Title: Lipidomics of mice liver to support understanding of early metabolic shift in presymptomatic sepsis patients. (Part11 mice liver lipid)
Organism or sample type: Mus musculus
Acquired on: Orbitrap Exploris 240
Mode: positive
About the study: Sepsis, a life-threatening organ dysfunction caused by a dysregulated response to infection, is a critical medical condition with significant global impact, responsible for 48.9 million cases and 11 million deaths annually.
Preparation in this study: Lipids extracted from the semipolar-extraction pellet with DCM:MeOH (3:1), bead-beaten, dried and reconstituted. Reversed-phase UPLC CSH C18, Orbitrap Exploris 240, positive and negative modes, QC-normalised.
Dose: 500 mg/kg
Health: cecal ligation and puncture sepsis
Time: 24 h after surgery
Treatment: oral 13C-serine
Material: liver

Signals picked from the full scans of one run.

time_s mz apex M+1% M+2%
33 243.183 8.1e6 27 -
33 485.358 5.2e6 30 6
34 202.180 1.7e7 13 -
34 384.772 4.7e6 48 -
35 316.212 2.7e7 17 -
35 300.217 2.6e6 - -
35 230.175 2.2e6 - -
35 272.186 1.7e6 - -
36 279.116 1.2e7 18 -
36 599.390 9.6e6 30 -
36 300.199 5.0e6 - -
36 526.361 1.4e6 51 -
36 460.254 1.4e6 - -
36 221.111 7.8e7 12 4
36 513.353 2.6e6 - -
36 430.368 2.1e6 - -
37 238.099 5.0e8 15 32
37 207.057 2.2e7 15 33
37 220.089 1.3e7 13 -
37 441.788 4.6e6 - -
38 202.078 1.1e7 12 -
38 203.086 2.3e6 - -
38 430.244 1.1e7 21 -
38 224.084 7.2e6 - -
38 444.384 2.6e6 - -
38 226.081 2.4e6 - -
40 344.207 2.2e6 20 -
40 331.100 1.6e6 - -
41 713.422 3.0e6 42 11
42 205.079 2.4e7 12 -
42 267.001 2.3e6 - -
42 471.073 1.5e6 - -
44 449.349 1.2e7 27 -
44 393.286 6.8e6 23 -
44 376.259 4.5e6 - -
44 415.211 5.5e8 25 4
44 488.301 2.7e8 31 5
44 460.269 2.0e8 29 5
44 432.238 1.7e8 27 4
44 474.285 4.9e7 30 6
